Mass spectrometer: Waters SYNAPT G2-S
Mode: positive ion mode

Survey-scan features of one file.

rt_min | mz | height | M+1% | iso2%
13.11 | 386.841 | 2.9e2 | - | -
13.17 | 232.897 | 2.5e3 | - | -
13.17 | 467.204 | 2.4e3 | - | -
13.17 | 165.114 | 1.5e3 | - | -
13.17 | 100.113 | 1.2e3 | - | -
13.17 | 216.923 | 1.2e3 | - | -
13.17 | 248.870 | 1.2e3 | - | -
13.17 | 483.176 | 1.1e3 | - | -
13.17 | 259.915 | 8.8e2 | - | -
13.17 | 639.379 | 8.1e2 | - | -
13.17 | 668.335 | 8.1e2 | 55 | -
13.17 | 234.894 | 7.1e2 | - | -
13.17 | 123.941 | 6.9e2 | - | -
13.17 | 250.868 | 6.4e2 | - | -
13.17 | 452.832 | 6.1e2 | - | -
13.17 | 479.852 | 6.0e2 | - | -
13.17 | 834.748 | 5.6e2 | - | -
13.17 | 520.819 | 4.2e2 | - | -
13.17 | 137.071 | 3.3e2 | - | -
13.25 | 194.118 | 2.7e3 | - | -
13.25 | 530.847 | 1.9e3 | - | -
13.25 | 213.110 | 1.7e3 | - | -
13.25 | 105.954 | 1.7e3 | - | -
13.25 | 144.983 | 1.7e3 | - | -
13.25 | 387.135 | 1.4e3 | - | -
13.25 | 274.873 | 1.3e3 | - | -
13.25 | 148.087 | 1.3e3 | - | -
13.25 | 724.779 | 1.2e3 | - | -
13.25 | 326.887 | 1.2e3 | - | -
13.25 | 614.810 | 1.1e3 | - | -
13.25 | 146.981 | 1.0e3 | - | -
13.25 | 682.795 | 9.7e2 | - | -
13.25 | 439.147 | 9.0e2 | - | -
13.25 | 384.844 | 8.9e2 | - | -
13.25 | 410.846 | 8.1e2 | - | -
13.25 | 139.915 | 7.9e2 | - | -
13.25 | 290.074 | 7.8e2 | - | -
13.25 | 504.843 | 7.4e2 | - | -
13.25 | 762.570 | 6.3e2 | - | -
13.25 | 370.868 | 6.3e2 | - | -
13.25 | 831.682 | 6.1e2 | - | -
13.25 | 788.590 | 6.0e2 | - | -
13.25 | 178.123 | 5.8e2 | - | -
13.25 | 846.702 | 5.4e2 | - | -
13.25 | 441.260 | 4.4e2 | - | -
13.25 | 531.863 | 4.1e2 | - | -
13.25 | 551.632 | 3.1e2 | - | -
13.31 | 156.043 | 1.3e3 | - | -
13.31 | 231.122 | 7.8e2 | - | -
13.31 | 845.694 | 5.9e2 | - | -
13.31 | 252.876 | 5.2e2 | - | -
13.31 | 157.083 | 3.7e2 | - | -
13.31 | 187.129 | 3.7e2 | - | -
13.45 | 144.992 | 1.8e3 | - | -
13.45 | 122.964 | 1.8e3 | - | -
13.45 | 130.958 | 1.8e3 | - | -
13.45 | 141.936 | 1.3e3 | - | -
13.45 | 133.064 | 1.3e3 | - | -
13.45 | 109.969 | 9.9e2 | - | -
13.45 | 204.889 | 9.6e2 | - | -
13.51 | 197.917 | 1.9e3 | - | -
13.51 | 213.889 | 1.4e3 | - | -
13.51 | 132.956 | 6.8e2 | - | -
13.51 | 121.958 | 3.8e2 | - | -
13.51 | 242.881 | 3.8e2 | - | -
13.51 | 291.864 | 3.6e2 | - | -
13.51 | 134.942 | 2.9e2 | - | -
13.51 | 260.891 | 2.9e2 | - | -
13.51 | 226.910 | 2.6e2 | - | -
13.51 | 110.978 | 2.3e2 | - | -
13.59 | 230.890 | 1.5e3 | - | -
13.59 | 115.979 | 6.2e2 | - | -
13.59 | 123.955 | 3.2e2 | - | -
13.59 | 246.865 | 2.1e2 | - | -
13.59 | 244.917 | 2.1e2 | - | -
13.64 | 116.975 | 9.9e2 | - | -
13.64 | 105.964 | 6.0e2 | - | -
13.64 | 127.980 | 3.4e2 | - | -
13.64 | 176.935 | 2.7e2 | - | -
13.64 | 250.839 | 1.7e2 | - | -
13.72 | 201.887 | 1.3e3 | - | -
13.72 | 258.887 | 7.8e2 | - | -
13.72 | 329.847 | 4.8e2 | - | -
13.72 | 139.964 | 4.0e2 | - | -
13.72 | 323.831 | 2.7e2 | - | -
13.72 | 107.950 | 2.4e2 | - | -
13.72 | 211.935 | 2.0e2 | - | -
13.78 | 142.967 | 2.6e3 | - | -
13.78 | 219.898 | 9.9e2 | - | -
13.78 | 114.963 | 7.6e2 | - | -
13.78 | 218.868 | 7.1e2 | - | -
13.78 | 177.902 | 5.8e2 | - | -
13.78 | 160.965 | 5.7e2 | - | -
13.78 | 217.859 | 5.5e2 | - | -
13.78 | 149.955 | 4.8e2 | - | -
13.78 | 234.942 | 4.8e2 | - | -
13.78 | 396.789 | 4.7e2 | - | -
13.78 | 288.923 | 3.8e2 | - | -
13.78 | 248.861 | 3.0e2 | - | -
13.78 | 174.878 | 2.5e2 | - | -
13.78 | 220.925 | 2.5e2 | - | -
13.78 | 185.941 | 2.3e2 | - | -
13.84 | 172.977 | 1.6e3 | - | -
13.84 | 275.889 | 1.1e3 | - | -
13.84 | 111.969 | 1.1e3 | - | -
13.84 | 135.993 | 8.8e2 | - | -
13.84 | 228.888 | 5.2e2 | - | -
13.84 | 136.463 | 4.2e2 | - | -
13.84 | 173.870 | 3.9e2 | - | -
13.84 | 171.420 | 3.9e2 | - | -
13.84 | 238.935 | 3.8e2 | - | -
13.84 | 206.948 | 3.7e2 | - | -
13.84 | 149.927 | 3.6e2 | - | -
13.84 | 187.406 | 3.6e2 | - | -
13.84 | 277.889 | 3.6e2 | - | -
13.84 | 190.954 | 2.7e2 | - | -
13.84 | 157.898 | 2.6e2 | - | -
13.84 | 233.912 | 2.2e2 | - | -
13.84 | 440.825 | 2.0e2 | - | -
13.91 | 262.857 | 1.8e3 | - | -
13.91 | 234.863 | 1.1e3 | - | -
13.91 | 276.885 | 7.9e2 | - | -
13.91 | 219.928 | 7.2e2 | - | -
13.91 | 303.883 | 6.5e2 | - | -
13.91 | 385.836 | 6.3e2 | - | -
13.91 | 240.392 | 5.6e2 | - | -
13.91 | 322.888 | 4.5e2 | - | -
13.91 | 263.869 | 4.3e2 | - | -
13.91 | 155.962 | 4.1e2 | - | -
13.91 | 402.809 | 3.8e2 | - | -
13.91 | 232.987 | 3.8e2 | - | -
13.91 | 210.410 | 3.7e2 | - | -
13.91 | 202.893 | 2.8e2 | - | -
13.91 | 251.869 | 2.4e2 | - | -
13.91 | 183.932 | 2.2e2 | - | -
13.91 | 185.892 | 2.1e2 | - | -
13.91 | 156.993 | 1.9e2 | - | -
13.97 | 149.907 | 1.4e3 | - | -
13.97 | 411.756 | 1.3e3 | 30 | -
13.97 | 131.951 | 1.2e3 | - | -
13.97 | 197.910 | 8.1e2 | - | -
13.97 | 348.886 | 7.0e2 | - | -
13.97 | 155.958 | 2.8e2 | - | -
13.97 | 112.979 | 2.7e2 | - | -
13.97 | 162.937 | 2.6e2 | - | -
13.97 | 341.845 | 2.4e2 | - | -
13.97 | 201.404 | 2.1e2 | - | -
13.97 | 180.918 | 2.0e2 | - | -
13.97 | 183.957 | 2.0e2 | - | -
13.97 | 135.946 | 1.5e2 | - | -
14.05 | 192.922 | 1.1e3 | - | -
14.05 | 276.882 | 6.7e2 | - | -
14.05 | 210.938 | 4.7e2 | - | -
14.05 | 226.394 | 3.8e2 | - | -
14.05 | 177.967 | 3.0e2 | - | -
14.05 | 409.762 | 3.0e2 | - | -
14.05 | 305.863 | 3.0e2 | - | -
14.05 | 261.855 | 2.9e2 | - | -
14.05 | 172.924 | 2.7e2 | - | -
14.05 | 210.948 | 2.5e2 | - | -
14.05 | 225.890 | 1.9e2 | - | -
14.05 | 241.889 | 1.7e2 | - | -
14.05 | 231.899 | 1.7e2 | - | -
14.11 | 211.928 | 5.1e2 | - | -
14.11 | 246.863 | 3.5e2 | - | -
14.11 | 325.868 | 3.5e2 | - | -
14.11 | 445.808 | 2.8e2 | - | -
14.18 | 168.928 | 3.5e2 | - | -
14.18 | 348.891 | 3.0e2 | - | -
14.18 | 233.876 | 2.2e2 | - | -
14.18 | 161.096 | 2.0e2 | - | -
14.18 | 274.890 | 1.9e2 | - | -
14.24 | 168.919 | 5.1e2 | - | -
14.24 | 212.394 | 3.1e2 | - | -
14.24 | 132.904 | 1.2e2 | - | -
14.30 | 219.932 | 4.1e2 | - | -
14.30 | 192.912 | 2.8e2 | - | -
14.30 | 197.901 | 2.2e2 | - | -
14.30 | 401.812 | 1.6e2 | - | -
14.30 | 113.951 | 1.6e2 | - | -
14.38 | 273.890 | 4.7e2 | - | -
14.38 | 394.852 | 2.3e2 | - | -
14.38 | 284.924 | 2.3e2 | - | -
14.38 | 153.922 | 1.9e2 | - | -
14.38 | 209.872 | 1.5e2 | - | -
14.43 | 425.779 | 2.3e2 | - | -
14.51 | 308.860 | 3.8e2 | - | -
14.51 | 404.779 | 2.5e2 | - | -
14.51 | 166.958 | 2.0e2 | - | -
14.51 | 318.856 | 1.9e2 | - | -
14.51 | 295.866 | 1.9e2 | - | -
14.64 | 301.078 | 3.8e2 | - | -
